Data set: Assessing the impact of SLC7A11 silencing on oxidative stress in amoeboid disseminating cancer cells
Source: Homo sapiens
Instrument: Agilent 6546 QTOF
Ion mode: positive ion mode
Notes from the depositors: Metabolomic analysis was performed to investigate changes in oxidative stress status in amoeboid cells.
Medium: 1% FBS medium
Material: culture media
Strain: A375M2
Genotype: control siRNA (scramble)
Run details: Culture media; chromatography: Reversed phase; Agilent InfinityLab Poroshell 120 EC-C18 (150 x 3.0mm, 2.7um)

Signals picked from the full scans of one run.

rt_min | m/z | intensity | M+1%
8.49 | 832.015 | 1.5e4 | 36
8.49 | 397.205 | 1.4e4 | 26
8.49 | 140.001 | 1.4e4 | -
8.49 | 618.105 | 1.4e4 | 28
8.49 | 102.054 | 1.3e4 | -
8.49 | 678.033 | 1.3e4 | 28
8.49 | 186.006 | 1.2e4 | -
8.49 | 108.055 | 1.2e4 | -
8.49 | 869.962 | 1.1e4 | 24
8.49 | 119.035 | 1.1e4 | -
8.49 | 853.993 | 9.9e3 | 33
8.49 | 794.067 | 9.3e3 | 36
8.49 | 313.101 | 8.6e3 | -
8.49 | 148.059 | 8.5e3 | -
8.49 | 159.034 | 8.3e3 | -
8.49 | 267.096 | 7.4e3 | -
8.49 | 250.070 | 7.4e3 | -
8.49 | 335.084 | 7.3e3 | -
8.49 | 361.968 | 7.2e3 | -
8.49 | 121.990 | 6.7e3 | -
8.49 | 921.227 | 5.8e3 | -
8.49 | 816.045 | 5.8e3 | 46
8.49 | 838.025 | 5.7e3 | 42
8.50 | 277.114 | 2.2e4 | 23
8.50 | 662.067 | 1.2e4 | 28
8.50 | 255.132 | 1.2e4 | -
8.50 | 269.112 | 9.3e3 | -
8.50 | 399.915 | 7.7e3 | -
8.50 | 700.013 | 6.9e3 | -
8.50 | 875.974 | 5.7e3 | 57
8.52 | 255.095 | 1.8e4 | -
8.52 | 306.188 | 1.3e4 | -
8.52 | 349.136 | 8.2e3 | 27
8.52 | 156.064 | 7.2e3 | -
8.52 | 323.132 | 6.9e3 | -
8.52 | 200.552 | 6.5e3 | -
8.52 | 200.899 | 5.3e3 | -
8.52 | 234.077 | 5.3e3 | -
8.54 | 469.005 | 1.0e4 | -
8.54 | 628.017 | 6.2e3 | 99
8.54 | 293.109 | 6.0e3 | -
8.54 | 304.173 | 5.8e3 | -
8.54 | 333.153 | 5.7e3 | -
8.55 | 293.042 | 9.8e3 | -
8.59 | 218.888 | 1.1e4 | -
8.59 | 304.884 | 7.3e3 | -
8.60 | 102.925 | 3.2e4 | -
8.60 | 249.155 | 2.5e4 | -
8.60 | 109.942 | 9.8e3 | -
8.60 | 258.880 | 7.9e3 | -
8.60 | 610.802 | 7.6e3 | -
8.60 | 144.079 | 5.6e3 | -
8.62 | 261.142 | 2.7e4 | 15
8.62 | 298.868 | 1.6e4 | -
8.62 | 132.101 | 1.5e4 | -
8.62 | 117.930 | 1.5e4 | -
8.62 | 279.684 | 7.4e3 | -
8.62 | 604.788 | 7.2e3 | -
8.62 | 244.116 | 6.7e3 | -
8.62 | 198.111 | 6.1e3 | -
8.62 | 283.124 | 5.5e3 | -
8.64 | 124.074 | 1.8e4 | -
8.64 | 434.842 | 1.5e4 | -
8.64 | 118.946 | 6.7e3 | -
8.64 | 282.891 | 6.6e3 | -
8.64 | 626.767 | 6.6e3 | -
8.64 | 106.064 | 6.6e3 | -
8.64 | 170.080 | 5.9e3 | -
8.64 | 632.784 | 5.3e3 | -
8.65 | 156.079 | 2.2e4 | -
8.65 | 585.371 | 1.0e4 | -
8.67 | 239.965 | 1.0e4 | -
8.67 | 263.144 | 5.9e3 | -
8.69 | 431.106 | 7.0e3 | -
8.69 | 394.851 | 5.6e3 | -
8.70 | 252.863 | 1.1e4 | -
8.70 | 226.106 | 9.2e3 | -
8.70 | 205.472 | 5.8e3 | -
8.72 | 242.915 | 2.3e4 | -
8.72 | 461.957 | 1.3e4 | -
8.72 | 455.941 | 8.2e3 | -
8.72 | 607.879 | 6.4e3 | -
8.72 | 409.940 | 6.0e3 | -
8.72 | 174.877 | 5.7e3 | -
8.72 | 141.039 | 5.2e3 | -
8.74 | 181.074 | 3.6e4 | -
8.74 | 135.969 | 3.1e4 | -
8.74 | 109.012 | 3.0e4 | 13
8.74 | 529.062 | 2.2e4 | 25
8.74 | 152.054 | 2.1e4 | -
8.74 | 377.994 | 2.0e4 | 26
8.74 | 276.019 | 1.9e4 | 45
8.74 | 337.134 | 1.8e4 | -
8.74 | 164.000 | 1.8e4 | -
8.74 | 742.971 | 1.8e4 | 25
8.74 | 569.931 | 1.7e4 | 17
8.74 | 383.127 | 1.6e4 | -
8.74 | 591.913 | 1.3e4 | -
8.74 | 166.016 | 1.3e4 | -
8.74 | 551.045 | 1.2e4 | 24
8.74 | 164.088 | 1.2e4 | -
8.74 | 613.014 | 1.2e4 | -
8.74 | 212.075 | 1.2e4 | 25
8.74 | 150.039 | 1.2e4 | -
8.74 | 120.011 | 1.1e4 | -
8.74 | 310.019 | 1.1e4 | -
8.74 | 418.876 | 1.0e4 | -
8.74 | 597.035 | 1.0e4 | -
8.74 | 585.898 | 1.0e4 | -
8.74 | 338.001 | 9.6e3 | -
8.74 | 399.988 | 9.3e3 | -
8.74 | 442.143 | 9.3e3 | 26
8.74 | 124.060 | 9.0e3 | -
8.74 | 246.024 | 8.9e3 | -
8.74 | 613.896 | 8.8e3 | -
8.74 | 138.021 | 8.0e3 | -
8.74 | 726.992 | 7.6e3 | -
8.74 | 353.099 | 7.4e3 | -
8.74 | 588.824 | 7.3e3 | -
8.74 | 284.510 | 7.2e3 | -
8.74 | 440.858 | 6.6e3 | -
8.74 | 632.786 | 6.6e3 | -
8.74 | 110.974 | 5.7e3 | -
8.74 | 515.073 | 5.5e3 | -
8.74 | 200.019 | 5.5e3 | -
8.75 | 140.069 | 2.3e4 | 12
8.75 | 547.952 | 2.2e4 | 23
8.75 | 122.044 | 1.5e4 | 17
8.75 | 198.059 | 1.4e4 | -
8.75 | 396.894 | 1.3e4 | -
8.75 | 169.065 | 1.1e4 | 35
8.75 | 152.037 | 1.1e4 | -
8.75 | 258.003 | 1.0e4 | -
8.75 | 375.982 | 8.4e3 | -
8.75 | 122.027 | 7.6e3 | -
8.75 | 387.961 | 6.9e3 | -
8.75 | 430.148 | 6.3e3 | -
8.75 | 136.006 | 6.1e3 | -
8.75 | 179.050 | 5.8e3 | -
8.77 | 249.059 | 3.7e4 | 15
8.77 | 771.096 | 1.6e4 | 38
8.77 | 598.057 | 1.1e4 | 28
8.77 | 100.027 | 1.1e4 | -
8.77 | 614.023 | 9.9e3 | -
8.77 | 755.119 | 9.4e3 | 51
8.77 | 114.033 | 7.5e3 | -
8.79 | 384.137 | 3.7e4 | 36
8.79 | 541.210 | 2.8e4 | 47
8.79 | 410.166 | 2.7e4 | 25
8.79 | 122.070 | 2.3e4 | -
8.79 | 127.064 | 1.7e4 | -
8.79 | 374.913 | 1.3e4 | -
8.79 | 456.951 | 1.0e4 | -
8.79 | 821.033 | 8.1e3 | -
8.79 | 616.946 | 8.1e3 | -
8.79 | 416.087 | 6.9e3 | -
8.79 | 638.928 | 5.7e3 | -
8.79 | 447.002 | 5.3e3 | -
8.80 | 576.077 | 3.3e4 | 24
8.80 | 557.187 | 2.8e4 | 31
8.80 | 594.967 | 2.5e4 | 19
8.80 | 562.088 | 1.4e4 | 24
8.80 | 607.116 | 9.0e3 | -
8.80 | 425.021 | 8.6e3 | -
8.80 | 849.157 | 8.3e3 | 49
8.80 | 799.055 | 7.7e3 | 36
8.80 | 321.578 | 6.9e3 | -
8.80 | 609.107 | 5.7e3 | -
8.80 | 409.124 | 5.7e3 | -
8.82 | 140.048 | 2.5e4 | -
8.82 | 623.092 | 2.2e4 | 31
8.82 | 105.069 | 2.0e4 | -
8.82 | 651.218 | 1.8e4 | 58
8.82 | 431.165 | 1.7e4 | 33
8.82 | 1031.269 | 1.6e4 | 53
8.82 | 604.203 | 1.2e4 | 36
8.82 | 635.241 | 1.2e4 | 47
8.82 | 243.050 | 1.1e4 | -
8.82 | 160.084 | 1.1e4 | -
8.82 | 557.020 | 9.1e3 | -
8.82 | 101.037 | 8.2e3 | -
8.82 | 827.180 | 6.2e3 | -
8.82 | 126.043 | 5.7e3 | -
8.82 | 865.126 | 5.5e3 | -
8.82 | 578.997 | 5.4e3 | -
8.84 | 103.053 | 3.5e4 | 14
8.84 | 261.142 | 2.9e4 | 15
8.84 | 447.130 | 2.0e4 | 27
8.84 | 105.044 | 1.8e4 | -
8.84 | 147.070 | 1.6e4 | -
8.84 | 114.045 | 1.3e4 | -
8.84 | 102.045 | 1.3e4 | -
8.84 | 145.091 | 1.1e4 | -
8.84 | 440.984 | 1.1e4 | 20
8.84 | 588.226 | 1.0e4 | 56
8.84 | 104.048 | 1.0e4 | -
8.84 | 295.126 | 9.5e3 | -
8.84 | 283.123 | 8.9e3 | -
8.84 | 645.073 | 8.6e3 | -
8.84 | 198.111 | 8.2e3 | -
8.84 | 122.035 | 8.0e3 | -
8.84 | 244.115 | 7.5e3 | -
8.84 | 106.064 | 7.0e3 | -
8.84 | 156.010 | 6.9e3 | -
8.84 | 157.074 | 6.8e3 | -
8.84 | 381.058 | 6.7e3 | -
8.84 | 129.056 | 6.1e3 | -
8.84 | 155.059 | 5.8e3 | -
8.84 | 608.117 | 5.7e3 | -
8.84 | 403.040 | 5.4e3 | -
8.85 | 116.061 | 3.2e4 | -
8.85 | 119.075 | 8.0e3 | -
8.85 | 385.314 | 7.8e3 | -
8.85 | 403.028 | 6.8e3 | 38
8.85 | 918.913 | 5.5e3 | -
8.87 | 958.392 | 1.2e4 | 63
8.87 | 428.151 | 1.1e4 | 43
8.87 | 958.891 | 9.3e3 | 75
8.89 | 360.163 | 2.3e4 | 25
8.89 | 443.319 | 1.2e4 | -
8.89 | 419.226 | 1.1e4 | -
8.90 | 319.133 | 1.3e4 | -
8.90 | 132.101 | 1.2e4 | -
8.90 | 422.173 | 5.3e3 | -
8.92 | 438.151 | 1.3e4 | 26
8.92 | 302.147 | 1.0e4 | -
8.94 | 316.209 | 2.6e4 | 21
8.94 | 209.127 | 1.2e4 | -
8.95 | 654.983 | 1.5e4 | 18
8.95 | 352.145 | 1.1e4 | -
8.95 | 327.084 | 1.0e4 | -
8.95 | 110.059 | 1.0e4 | -
8.95 | 463.048 | 8.0e3 | 37
8.95 | 197.378 | 7.5e3 | -
8.95 | 115.086 | 7.4e3 | -
8.95 | 349.065 | 7.3e3 | -
8.95 | 152.069 | 6.3e3 | -
8.95 | 255.132 | 5.2e3 | -
8.97 | 124.075 | 3.3e4 | 10
8.97 | 144.101 | 3.1e4 | 10
8.97 | 141.065 | 2.9e4 | -
8.97 | 551.202 | 2.8e4 | 33
8.97 | 479.022 | 2.8e4 | 19
8.97 | 699.166 | 2.3e4 | 28
8.97 | 793.321 | 2.3e4 | 43
8.97 | 633.003 | 2.3e4 | 17
8.97 | 529.213 | 2.1e4 | 27
8.97 | 101.070 | 1.9e4 | -
8.97 | 507.228 | 1.8e4 | 49
8.97 | 179.116 | 1.6e4 | -
8.97 | 441.063 | 1.6e4 | 41
8.97 | 155.080 | 1.6e4 | -
8.97 | 721.144 | 1.5e4 | 39
8.97 | 311.106 | 1.5e4 | 34
8.97 | 494.988 | 1.3e4 | 27
8.97 | 113.070 | 1.2e4 | -
8.97 | 545.185 | 1.2e4 | 36
8.97 | 169.096 | 1.2e4 | -
8.97 | 765.327 | 1.0e4 | -
8.97 | 197.362 | 1.0e4 | 27
8.97 | 162.049 | 1.0e4 | -
8.97 | 787.308 | 9.8e3 | 47
8.97 | 809.291 | 9.5e3 | 53
8.97 | 303.069 | 9.3e3 | -
8.97 | 485.039 | 8.8e3 | -
8.97 | 128.069 | 7.8e3 | -
8.97 | 676.965 | 7.6e3 | -
8.97 | 743.127 | 7.6e3 | 41
8.97 | 815.307 | 7.4e3 | 57
8.97 | 737.116 | 7.0e3 | -
8.97 | 267.063 | 6.9e3 | -
8.97 | 125.070 | 6.2e3 | -
8.97 | 142.085 | 5.9e3 | -
8.97 | 108.080 | 5.7e3 | -
8.97 | 198.961 | 5.6e3 | -
8.97 | 127.122 | 5.6e3 | -
8.97 | 411.035 | 5.5e3 | -
8.97 | 698.947 | 5.5e3 | -
8.97 | 507.021 | 5.5e3 | -
8.99 | 501.004 | 1.1e4 | 18
8.99 | 443.053 | 8.7e3 | 27
8.99 | 670.950 | 7.9e3 | -
8.99 | 225.121 | 7.7e3 | -
8.99 | 737.109 | 5.8e3 | -
8.99 | 913.074 | 5.7e3 | -
9.01 | 193.093 | 6.3e3 | -
9.01 | 100.075 | 6.0e3 | -
9.02 | 171.111 | 1.5e4 | -
9.02 | 239.965 | 7.6e3 | -
9.02 | 158.095 | 6.4e3 | -
9.02 | 308.191 | 5.4e3 | -
9.02 | 409.200 | 5.2e3 | -
9.04 | 214.926 | 1.5e4 | -
9.04 | 218.938 | 1.0e4 | -
9.04 | 117.930 | 9.7e3 | -
9.04 | 410.814 | 6.2e3 | -
9.04 | 282.891 | 6.1e3 | -
9.04 | 109.942 | 6.1e3 | -
9.06 | 298.868 | 1.2e4 | -
9.06 | 126.935 | 1.0e4 | -
9.06 | 223.140 | 7.7e3 | -
9.06 | 123.078 | 6.7e3 | -
9.06 | 298.164 | 6.7e3 | -
9.06 | 246.932 | 6.7e3 | -
9.07 | 212.087 | 1.9e4 | 12
9.07 | 164.984 | 9.7e3 | -
9.09 | 365.154 | 5.6e3 | -
9.11 | 323.106 | 6.9e3 | -
9.11 | 124.041 | 5.7e3 | -
9.12 | 281.078 | 3.3e4 | 16
9.12 | 395.920 | 3.1e4 | 14
9.12 | 309.102 | 2.9e4 | 27
9.12 | 341.996 | 2.3e4 | 24
9.12 | 401.937 | 2.0e4 | 12
9.12 | 506.072 | 1.9e4 | 29
9.12 | 127.064 | 1.6e4 | -
9.12 | 363.979 | 1.5e4 | 29
9.12 | 490.095 | 1.4e4 | 30
9.12 | 182.020 | 1.3e4 | -
9.12 | 407.954 | 1.3e4 | -
9.12 | 363.989 | 1.3e4 | -
9.12 | 714.938 | 1.0e4 | -
9.12 | 331.084 | 9.6e3 | -
9.12 | 124.060 | 9.2e3 | -
9.12 | 736.919 | 9.0e3 | -
9.12 | 112.006 | 8.3e3 | -
9.12 | 112.977 | 8.1e3 | -
9.12 | 533.936 | 7.8e3 | -
9.12 | 440.859 | 7.0e3 | -
9.12 | 677.127 | 7.0e3 | -
9.12 | 205.096 | 6.7e3 | -
9.12 | 142.014 | 6.7e3 | -
9.12 | 244.152 | 6.6e3 | -
9.12 | 704.011 | 6.6e3 | 36
9.12 | 212.039 | 6.5e3 | -
9.12 | 287.082 | 6.2e3 | -
9.12 | 621.861 | 5.6e3 | -
9.12 | 524.002 | 5.5e3 | 54
9.12 | 671.111 | 5.4e3 | -
9.14 | 347.050 | 3.6e4 | 18
9.14 | 331.072 | 2.8e4 | 33
9.14 | 518.105 | 2.5e4 | 23
9.14 | 468.125 | 2.5e4 | 24
9.14 | 538.977 | 2.5e4 | 17
9.14 | 385.970 | 2.3e4 | -
9.14 | 242.915 | 2.1e4 | -
9.14 | 100.010 | 2.1e4 | -
9.14 | 523.006 | 2.0e4 | -
9.14 | 120.989 | 2.0e4 | -
9.14 | 128.001 | 1.9e4 | -
9.14 | 501.030 | 1.8e4 | -
9.14 | 512.088 | 1.5e4 | -
9.14 | 577.898 | 1.5e4 | -
9.14 | 100.027 | 1.5e4 | -
9.14 | 544.992 | 1.5e4 | -
9.14 | 343.985 | 1.4e4 | -
9.14 | 134.096 | 1.3e4 | -
9.14 | 496.111 | 1.3e4 | 42
9.14 | 365.967 | 1.3e4 | -
9.14 | 253.061 | 1.2e4 | -
9.14 | 566.976 | 1.2e4 | -
9.14 | 204.001 | 1.2e4 | -
9.14 | 329.061 | 1.1e4 | -
9.14 | 682.034 | 1.1e4 | 24
9.14 | 339.083 | 1.1e4 | -
9.14 | 555.915 | 1.1e4 | -
9.14 | 452.147 | 8.9e3 | -
9.14 | 683.143 | 8.5e3 | 33
9.14 | 571.882 | 8.0e3 | -
9.14 | 599.880 | 7.6e3 | -
9.14 | 572.992 | 6.8e3 | -
9.14 | 661.148 | 6.3e3 | 37
9.14 | 560.958 | 6.0e3 | -
9.14 | 401.949 | 5.9e3 | -
9.14 | 758.901 | 5.7e3 | -
9.14 | 732.013 | 5.6e3 | -
9.14 | 719.980 | 5.4e3 | -
9.16 | 122.044 | 3.6e4 | -
9.16 | 120.080 | 3.2e4 | 12
9.16 | 143.996 | 1.2e4 | -
9.16 | 295.126 | 1.1e4 | -
9.16 | 677.185 | 7.5e3 | 37
9.16 | 725.995 | 5.8e3 | -
9.19 | 488.130 | 2.3e4 | -
9.19 | 472.153 | 1.2e4 | 29
9.19 | 664.093 | 1.0e4 | -
9.19 | 686.075 | 6.1e3 | -
9.21 | 259.105 | 7.9e3 | -
9.21 | 277.115 | 6.2e3 | -
9.22 | 390.156 | 1.9e4 | 28
9.22 | 305.111 | 1.4e4 | -
9.22 | 363.159 | 1.3e4 | 20
9.22 | 323.121 | 1.2e4 | -
9.22 | 698.002 | 5.3e3 | -
9.24 | 174.021 | 8.1e3 | -
9.24 | 527.049 | 8.1e3 | -
9.24 | 102.090 | 7.4e3 | -
9.26 | 351.090 | 3.2e4 | 22
9.26 | 193.093 | 3.1e4 | 11
9.26 | 120.043 | 2.8e4 | 15
